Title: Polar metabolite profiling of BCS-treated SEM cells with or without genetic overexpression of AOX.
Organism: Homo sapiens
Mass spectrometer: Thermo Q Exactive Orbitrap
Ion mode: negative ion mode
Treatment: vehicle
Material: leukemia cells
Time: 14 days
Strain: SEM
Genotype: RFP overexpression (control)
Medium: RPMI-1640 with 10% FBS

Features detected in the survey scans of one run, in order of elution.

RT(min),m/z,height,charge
9.85,358.047,1.3e5,-
9.85,193.008,1.0e5,-
9.85,392.096,1.0e5,-
9.85,307.988,9.9e4,-
9.85,365.994,8.7e4,-
9.85,334.126,8.2e4,-
9.85,308.981,7.9e4,-
9.85,187.061,7.8e4,-
9.85,122.033,7.6e4,-
9.85,242.176,6.8e4,-
9.85,168.984,6.8e4,-
9.85,125.061,6.6e4,-
9.85,377.043,5.7e4,-
9.85,399.078,5.5e4,-
9.87,686.125,8.0e5,1
9.87,251.024,2.2e5,-
9.87,308.068,1.4e5,-
9.87,291.160,7.8e4,-
9.87,97.029,6.9e4,-
9.87,155.108,6.9e4,-
9.87,156.001,6.0e4,-
9.89,689.129,1.4e5,1
9.90,108.004,1.6e5,-
9.90,191.010,9.5e4,-
9.90,364.070,7.3e4,-
9.90,123.015,7.1e4,-
9.90,260.071,5.5e4,-
9.92,525.036,2.3e5,-
9.92,193.035,1.4e5,-
9.92,154.003,1.1e5,-
9.92,161.036,1.0e5,-
9.92,125.024,8.4e4,-
9.92,275.041,6.8e4,-
9.92,100.986,5.6e4,-
9.94,257.981,2.8e5,-
9.94,351.057,1.5e5,-
9.94,197.979,1.9e5,-
9.94,473.081,1.6e5,1
9.94,159.066,1.3e5,-
9.94,153.990,9.6e4,-
9.94,267.072,8.3e4,-
9.94,412.064,8.1e4,-
9.94,249.061,7.3e4,-
9.94,128.007,6.6e4,-
9.94,159.103,6.5e4,-
9.94,319.040,6.3e4,-
9.94,489.075,6.3e4,-
9.94,230.986,6.0e4,-
9.94,235.061,6.0e4,-
9.94,297.883,5.7e4,-
9.94,191.088,5.6e4,-
9.94,528.040,5.5e4,-
9.94,253.002,5.5e4,-
9.96,675.073,1.5e5,-
9.96,226.083,5.9e4,-
9.97,143.108,1.0e6,-
9.97,71.014,4.9e5,-
9.97,191.010,1.5e5,-
9.97,236.037,1.0e5,-
9.97,166.040,9.8e4,-
9.97,717.067,7.3e4,-
9.97,114.056,5.7e4,-
9.97,129.039,5.5e4,-
9.99,363.034,6.2e5,1
9.99,476.069,6.4e4,1
9.99,431.077,4.7e5,1
9.99,381.045,3.6e5,1
9.99,112.999,1.0e5,-
9.99,426.069,6.8e4,-
9.99,174.013,6.2e4,-
10.01,305.051,1.2e5,-
10.02,393.049,1.2e6,1
10.02,364.991,4.7e5,1
10.02,175.017,4.2e5,-
10.02,374.041,3.0e5,-
10.02,475.066,2.9e5,-
10.02,392.052,2.5e5,-
10.02,138.986,2.4e5,-
10.02,376.041,2.2e5,-
10.02,550.117,1.7e5,-
10.02,175.035,1.5e5,-
10.02,568.130,1.1e5,-
10.02,350.975,1.0e5,-
10.02,566.980,8.6e4,-
10.02,413.066,8.6e4,-
10.02,276.987,8.6e4,-
10.02,197.913,8.3e4,-
10.02,190.949,7.9e4,-
10.02,260.992,7.5e4,-
10.02,113.036,7.4e4,-
10.02,139.004,7.2e4,-
10.02,146.982,6.6e4,-
10.02,197.999,6.0e4,-
10.02,90.028,5.6e4,-
10.02,116.007,5.5e4,-
10.04,164.056,7.3e5,-
10.04,584.124,2.3e5,-
10.04,127.999,2.2e5,-
10.04,382.080,6.9e4,-
10.04,84.017,5.6e4,-
